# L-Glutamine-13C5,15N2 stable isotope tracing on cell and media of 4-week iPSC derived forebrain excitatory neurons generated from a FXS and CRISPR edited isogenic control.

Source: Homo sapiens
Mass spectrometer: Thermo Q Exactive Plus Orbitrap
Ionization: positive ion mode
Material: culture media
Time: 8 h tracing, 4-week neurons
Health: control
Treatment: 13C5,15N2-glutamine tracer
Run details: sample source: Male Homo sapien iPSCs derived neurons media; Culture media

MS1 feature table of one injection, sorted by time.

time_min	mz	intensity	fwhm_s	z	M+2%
2.42	83.050	1.5e5	20	-	-
2.42	174.149	1.5e5	17	-	-
2.42	156.102	1.4e5	23	-	-
2.42	198.113	1.3e5	13	-	-
2.42	111.044	1.2e5	13	-	-
2.42	164.115	1.1e5	7	-	-
2.45	196.097	2.2e5	13	-	-
2.45	142.086	2.2e5	26	-	-
2.45	301.128	1.6e5	12	-	-
2.45	157.142	1.5e5	12	-	-
2.45	212.091	1.3e5	12	-	-
2.45	136.076	1.2e5	10	-	-
2.47	456.126	5.7e5	13	1	-
2.47	323.110	4.1e5	17	-	-
2.47	422.084	3.1e5	13	-	-
2.47	202.086	2.6e5	14	-	-
2.47	190.107	2.4e5	28	-	-
2.47	122.097	1.5e5	23	-	-
2.50	192.069	3.8e5	20	-	-
2.50	227.175	2.0e5	20	-	-
2.50	224.112	1.6e5	23	-	-
2.50	176.092	8.9e4	12	-	-
2.50	82.066	7.1e4	33	-	-
2.52	118.087	4.9e5	101	-	-
2.52	267.174	4.6e5	23	-	-
2.52	244.098	3.1e5	99	-	-
2.52	158.081	1.1e5	29	-	-
2.52	118.123	9.7e4	38	-	-
2.52	444.066	8.0e4	20	-	-
2.52	140.038	7.6e4	29	-	-
2.54	323.089	2.3e5	17	-	-
2.54	210.197	1.9e5	42	-	-
2.54	194.085	1.7e5	30	-	-
2.54	190.050	9.0e4	48	-	-
2.54	798.541	8.6e4	16	-	-
2.54	281.107	7.4e4	22	-	-
2.54	212.085	6.3e4	29	-	-
2.54	188.092	5.3e4	7	-	-
2.57	212.149	1.3e5	16	-	-
2.57	684.202	4.5e4	36	-	-
2.59	267.145	4.1e5	26	1	-
2.59	360.362	9.9e4	26	-	-
2.59	772.524	5.5e4	17	-	-
2.59	84.064	5.2e4	74	-	-
2.62	206.139	2.2e5	61	-	-
2.62	91.095	5.2e4	29	-	-
2.64	100.113	7.5e5	161	-	-
2.64	222.053	7.6e4	20	-	-
2.67	206.104	3.8e5	35	-	-
2.67	124.076	8.1e4	28	-	-
2.67	210.076	4.4e4	17	-	-
2.69	160.076	5.2e5	25	-	-
2.69	436.342	4.5e4	19	-	-
2.69	221.074	3.9e4	13	-	-
2.71	111.092	7.0e5	81	-	-
2.71	338.146	3.2e5	31	1	-
2.71	170.118	2.0e5	41	-	-
2.71	181.026	1.6e5	23	-	-
2.71	152.100	6.4e4	22	-	-
2.71	198.053	5.9e4	10	-	-
2.71	343.307	5.8e4	60	-	-
2.71	283.075	4.9e4	51	-	-
2.71	709.514	4.0e4	32	-	-
2.71	238.180	3.8e4	32	-	-
2.71	105.074	3.5e4	13	-	-
2.74	242.284	7.4e4	28	-	-
2.74	122.060	3.8e4	13	-	-
2.74	236.164	3.6e4	63	-	-
2.74	417.377	3.4e4	12	-	-
2.74	245.150	3.2e4	12	-	-
2.74	150.092	2.9e4	9	-	-
2.76	104.037	5.0e4	99	-	-
2.76	223.169	4.1e4	15	-	-
2.76	182.093	3.9e4	25	-	-
2.76	97.992	3.3e4	20	-	-
2.79	102.128	5.2e5	49	-	-
2.79	332.331	3.7e5	28	1	-
2.79	138.091	3.3e5	31	-	-
2.79	139.089	9.6e4	16	-	-
2.79	169.076	4.2e4	9	-	-
2.79	133.076	3.7e4	38	-	-
2.79	173.165	3.4e4	9	-	-
2.79	132.121	2.8e4	13	-	-
2.81	230.139	4.3e4	29	-	-
2.81	560.471	4.1e4	55	-	-
2.81	197.129	3.7e4	9	-	-
2.84	168.123	1.7e5	32	-	-
2.84	261.110	4.6e4	35	-	-
2.84	297.242	3.1e4	10	-	-
2.86	174.055	3.3e5	38	1	-
2.86	208.154	5.7e4	38	-	-
2.86	299.101	5.7e4	26	-	-
2.86	850.783	4.2e4	26	-	-
2.86	115.051	3.8e4	15	-	-
2.86	532.440	3.7e4	51	-	-
2.86	200.237	3.7e4	9	-	-
2.86	429.279	3.1e4	13	-	-
2.86	133.101	2.9e4	10	-	-
2.88	181.108	1.1e5	26	-	-
2.88	259.190	3.9e4	64	-	-
2.88	531.408	3.7e4	51	-	-
2.88	112.040	3.4e4	16	-	-
2.88	210.149	3.1e4	20	-	-
2.91	157.170	4.2e5	33	-	-
2.91	224.114	1.2e5	20	-	-
2.91	168.069	8.0e4	26	-	-
2.91	228.146	5.3e4	52	-	-
2.91	192.138	4.6e4	13	-	-
2.91	137.107	3.1e4	13	-	-
2.93	103.132	4.5e4	48	-	-
2.93	167.154	3.2e4	13	-	-
2.93	246.206	2.9e4	13	-	-
2.96	115.087	5.1e5	28	1	-
2.96	304.300	7.1e4	26	-	-
2.96	258.170	3.2e4	10	-	-
2.96	234.149	3.1e4	48	-	-
2.98	167.093	6.5e5	7	-	-
3.01	298.097	3.7e5	31	-	-
3.01	161.071	9.2e4	23	-	-
3.01	74.098	6.9e4	12	-	-
3.01	158.173	4.8e4	23	-	-
3.03	212.128	2.6e4	15	-	-
3.03	142.098	2.5e4	16	-	-
3.05	129.055	2.8e4	7	-	-
3.05	188.107	2.6e4	7	-	-
3.05	134.081	2.6e4	9	-	-
3.05	76.040	2.5e4	6	-	-
3.08	172.112	3.2e4	17	-	-
3.08	200.201	2.9e4	26	-	-
3.08	268.177	2.7e4	10	-	-
3.08	822.752	2.4e4	12	-	-
3.08	168.066	2.3e4	10	-	-
3.10	355.063	1.6e5	20	1	-
3.10	318.279	3.9e4	20	-	-
3.10	297.242	3.4e4	17	-	-
3.10	94.046	3.4e4	12	-	-
3.10	101.035	3.1e4	22	-	-
3.10	133.105	2.8e4	7	-	-
3.13	399.027	6.0e4	22	-	-
3.13	146.060	5.4e4	26	-	-
3.13	326.280	3.1e4	29	-	-
3.13	185.129	2.5e4	13	-	-
3.15	120.048	1.8e5	19	-	-
3.15	232.170	3.8e4	19	-	-
3.18	453.343	3.8e4	42	-	-
3.18	95.024	3.8e4	19	-	-
3.18	80.021	3.3e4	16	-	-
3.18	229.118	2.9e4	7	-	-
3.20	220.002	5.2e4	26	-	-
3.20	85.040	3.1e4	44	-	-
3.22	124.053	5.1e4	23	-	-
3.22	246.182	5.1e4	39	-	-
3.22	83.050	3.1e4	29	-	-
3.25	168.090	3.7e4	13	-	-
3.25	99.067	3.7e4	19	-	-
3.25	119.061	3.6e4	20	-	-
3.25	133.097	3.5e4	17	-	-
3.25	150.066	3.1e4	20	-	-
3.25	332.279	2.9e4	48	-	-
3.25	222.149	2.7e4	15	-	-
3.27	98.072	3.6e5	84	-	-
3.27	246.157	6.5e4	41	-	-
3.27	139.098	5.0e4	31	-	-
3.27	339.264	4.6e4	47	-	-
3.27	102.067	4.0e4	48	-	-
3.27	184.133	3.4e4	52	-	-
3.27	115.051	3.3e4	15	-	-
3.27	124.041	3.3e4	19	-	-
3.27	192.138	3.0e4	12	-	-
3.27	184.920	2.9e4	20	-	-
3.27	121.101	2.9e4	10	-	-
3.27	196.133	2.7e4	12	-	-
3.27	277.118	2.5e4	12	-	-
3.30	176.038	2.5e5	42	-	-
3.30	246.159	5.1e4	13	-	-
3.30	216.123	4.5e4	16	-	-
3.30	96.056	3.5e4	45	-	-
3.30	165.102	3.5e4	10	-	-
3.30	165.077	3.1e4	26	-	-
3.30	106.066	2.9e4	9	-	-
3.32	133.080	5.9e4	125	-	-
3.32	168.102	3.6e4	17	-	-
3.32	74.072	3.2e4	13	-	-
3.32	146.118	3.2e4	13	-	-
3.34	148.043	1.1e5	36	-	-
3.34	266.080	7.0e4	77	-	-
3.34	188.092	6.1e4	54	-	-
3.34	180.045	6.0e4	58	-	-
3.34	237.134	4.6e4	28	-	-
3.34	154.990	3.5e4	12	-	-
3.34	211.108	3.2e4	17	-	-
3.34	285.124	2.8e4	12	-	-
3.37	263.096	6.4e5	19	1	5
3.37	130.086	5.5e5	20	1	-
3.37	148.097	4.1e5	19	-	-
3.37	126.066	2.5e5	25	-	-
3.37	244.154	2.4e5	42	-	-
3.37	226.119	2.1e5	51	-	-
3.37	170.092	1.1e5	23	-	-
3.37	212.033	7.9e4	52	-	-
3.37	179.093	5.0e4	60	-	-
3.37	162.076	4.8e4	71	-	-
3.37	247.168	4.5e4	28	-	-
3.37	153.091	4.3e4	31	-	-
3.37	150.091	4.0e4	33	-	-
3.37	137.065	4.0e4	41	-	-
3.37	162.113	3.5e4	10	-	-
3.37	680.480	3.3e4	33	-	-
3.37	161.092	3.3e4	15	-	-
3.37	429.279	3.2e4	15	-	-
3.39	146.027	3.0e5	39	-	-
3.39	143.082	1.8e5	29	-	-
3.39	168.069	9.9e4	15	-	-
3.39	187.097	7.1e4	29	-	-
3.39	250.093	6.7e4	15	-	-
3.39	100.022	6.0e4	26	-	-
3.39	127.123	5.2e4	20	-	-
3.39	78.956	4.9e4	99	-	-
3.39	197.103	4.3e4	16	-	-
3.39	296.052	4.2e4	42	-	-
3.39	177.113	3.6e4	7	-	-
3.39	223.169	3.2e4	44	-	-
3.39	229.118	3.0e4	16	-	-
3.39	274.910	3.0e4	25	-	-
3.39	850.783	2.8e4	13	-	-
3.39	185.129	2.5e4	20	-	-
3.42	92.037	3.6e5	101	-	-
3.42	144.928	2.7e5	94	-	-
3.42	356.156	8.9e4	32	-	-
3.42	234.918	5.7e4	54	-	-
3.42	76.040	3.5e4	25	-	-
3.42	250.892	3.1e4	28	-	-
3.42	238.108	2.7e4	17	-	-
3.44	108.056	4.5e4	45	-	-
3.44	245.150	3.8e4	35	-	-
3.44	215.077	3.3e4	32	-	-
3.44	160.043	3.3e4	20	-	-
3.44	133.101	2.7e4	12	-	-
3.47	252.109	2.4e5	29	-	-
3.47	252.025	3.2e4	25	-	-
3.47	164.930	2.9e4	25	-	-
3.49	105.045	1.2e5	10	-	-
3.49	166.975	4.6e4	64	-	-
3.49	256.059	4.4e4	32	-	-
3.49	224.038	4.3e4	15	-	-
3.49	209.154	3.2e4	12	-	-
3.49	192.102	3.1e4	13	-	-
3.49	306.072	2.8e4	33	-	-
3.49	188.107	2.7e4	20	-	-
3.51	166.065	4.0e4	25	-	-
3.51	186.944	3.5e4	39	-	-
3.51	229.155	2.6e4	10	-	-
3.54	95.024	3.1e4	20	-	-
3.54	93.041	2.9e4	12	-	-
3.56	267.064	3.9e4	33	-	-
3.56	221.074	2.9e4	16	-	-
3.56	216.123	2.8e4	10	-	-
3.59	121.040	1.1e5	28	-	-
3.59	273.079	3.4e4	13	-	-
3.59	320.295	3.4e4	19	-	-
3.61	134.081	1.5e5	29	-	-
3.61	132.121	4.1e4	39	-	-
3.61	272.185	2.3e4	10	-	-
3.64	74.061	4.1e5	31	-	-
3.64	215.139	2.0e4	7	-	-
3.66	170.081	1.8e5	25	-	-
3.66	191.029	4.4e4	23	-	-
3.66	377.229	2.4e4	6	-	-
3.66	142.061	2.1e4	12	-	-
3.68	294.254	5.0e4	25	-	-
3.68	253.112	3.0e4	17	-	-
3.68	200.201	2.7e4	12	-	-
3.68	175.131	2.2e4	7	-	-
3.71	89.060	2.4e4	7	-	-
3.76	92.037	3.6e5	67	-	-
3.81	90.092	6.7e5	6	-	-
3.81	186.076	5.5e4	13	-	-
3.81	119.090	4.4e4	65	-	-
3.81	267.047	4.3e4	17	-	-
3.81	133.105	3.8e4	10	-	-
3.81	229.983	3.5e4	12	-	-
3.81	105.074	3.3e4	25	-	-
3.81	256.263	3.1e4	10	-	-
3.83	151.058	4.7e5	19	-	-
3.83	208.002	1.1e5	33	-	-
3.83	132.056	8.5e4	156	-	-
3.83	305.135	5.8e4	9	-	-
3.83	232.170	4.7e4	16	-	-
3.83	233.152	4.5e4	25	-	-
3.83	241.184	4.4e4	29	-	-
3.83	136.048	3.4e4	12	-	-
3.85	167.082	1.8e5	46	-	-
3.85	162.055	5.5e4	14	-	-
3.85	76.040	4.8e4	12	-	-
3.85	170.154	3.1e4	12	-	-
3.88	286.238	5.8e4	81	-	-
3.88	108.056	4.5e4	38	-	-
3.88	192.138	3.5e4	28	-	-
3.88	244.263	3.5e4	12	-	-
3.88	133.076	3.0e4	17	-	-
3.88	285.210	3.0e4	19	-	-
3.90	144.982	6.2e5	51	-	-
3.90	143.154	2.6e5	29	1	-
3.90	168.069	1.8e5	7	-	-
3.90	122.060	1.0e5	25	-	-
3.90	708.511	1.0e5	76	1	-
3.90	269.211	7.8e4	39	-	-
3.90	234.185	7.2e4	26	-	-
3.90	393.298	6.9e4	19	-	-
3.90	417.377	6.1e4	16	-	-
3.90	297.242	6.0e4	20	-	-
3.90	232.166	5.4e4	13	-	-
3.90	531.407	5.4e4	13	-	-
3.90	168.946	5.3e4	46	-	-
3.90	286.310	5.2e4	7	-	-
3.90	314.269	4.2e4	14	-	-
3.90	197.129	4.2e4	67	-	-
3.90	165.077	4.2e4	16	-	-
3.90	163.087	4.0e4	10	-	-
3.90	89.060	3.9e4	14	-	-
3.90	296.258	2.9e4	10	-	-
3.93	131.118	4.6e5	110	-	-
3.93	113.071	2.3e5	69	-	-
3.93	126.128	4.4e4	33	-	-
3.93	285.181	4.4e4	17	-	-
3.93	122.027	4.2e4	9	-	-
3.93	221.074	3.8e4	10	-	-
3.93	228.145	3.1e4	12	-	-
3.95	97.076	5.5e5	32	1	-
3.95	137.082	1.4e5	58	-	-
3.95	172.043	9.4e4	26	-	-
3.95	142.159	7.9e4	29	-	-
3.95	154.123	7.0e4	46	-	-
3.95	369.428	5.8e4	13	-	-
3.95	101.035	5.3e4	26	-	-
3.95	184.073	5.1e4	29	-	-
3.95	184.108	5.1e4	9	-	-
3.95	96.056	4.4e4	29	-	-
3.95	159.157	4.4e4	16	-	-
3.95	229.119	4.4e4	17	-	-
3.95	124.041	3.7e4	32	-	-
3.95	216.160	3.5e4	12	-	-
3.95	280.162	3.2e4	26	-	-
3.95	291.243	3.1e4	10	-	-
3.95	186.149	3.1e4	16	-	-
3.97	111.092	7.6e5	13	-	-
3.97	90.092	6.9e5	10	-	-
3.97	304.074	1.1e5	45	-	-
3.97	181.109	8.5e4	29	-	-
3.97	85.040	5.2e4	19	-	-
3.97	159.100	5.0e4	23	-	-
3.97	240.143	4.9e4	12	-	-
3.97	160.901	4.8e4	22	-	-
3.97	167.154	4.5e4	29	-	-
3.97	193.109	4.2e4	30	-	-
3.97	173.129	3.8e4	23	-	-
3.97	166.123	3.8e4	33	-	-
3.97	150.066	3.8e4	14	-	-
3.97	180.113	3.7e4	17	-	-
3.97	149.096	3.2e4	17	-	-
3.97	207.124	3.1e4	16	-	-
4.00	175.098	9.5e4	59	-	-
4.00	150.103	8.1e4	33	-	-
4.00	215.158	5.1e4	96	-	-
4.00	238.180	4.9e4	52	-	-
4.00	195.113	4.2e4	12	-	-
4.00	222.149	3.6e4	19	-	-
4.00	257.149	3.4e4	10	-	-
4.00	209.060	3.1e4	14	-	-
4.02	331.129	1.2e5	33	-	-
4.02	115.051	6.2e4	62	-	-
4.02	286.958	6.0e4	42	-	-
4.02	182.118	5.0e4	43	-	-
4.02	164.038	4.5e4	20	-	-
4.02	230.139	3.8e4	13	-	-
4.02	183.149	3.7e4	14	-	-
4.02	332.279	3.7e4	16	-	-
4.05	124.087	2.9e5	56	-	-
4.05	269.100	1.2e5	23	-	-
4.05	179.093	7.6e4	40	-	-
4.05	208.133	7.2e4	70	-	-
4.05	135.067	5.9e4	23	-	-
4.05	137.107	4.4e4	25	-	-
4.05	302.038	4.4e4	27	-	-
4.05	245.101	3.3e4	13	-	-
4.07	88.022	4.0e5	13	-	-
4.07	103.087	5.9e4	49	-	-
4.07	113.060	5.8e4	51	-	-
4.07	368.055	5.1e4	13	-	-
4.07	136.112	4.8e4	26	-	-
4.07	232.181	4.7e4	10	-	-
4.07	211.181	4.6e4	29	-	-
4.07	105.074	4.0e4	10	-	-
4.09	134.027	7.3e5	12	-	-
4.09	101.071	1.8e5	33	-	-
4.09	180.138	1.0e5	39	-	-
4.09	141.077	4.2e4	12	-	-
4.09	173.165	3.5e4	7	-	-
4.12	90.055	4.3e5	22	-	-
4.12	269.107	2.2e5	23	-	-
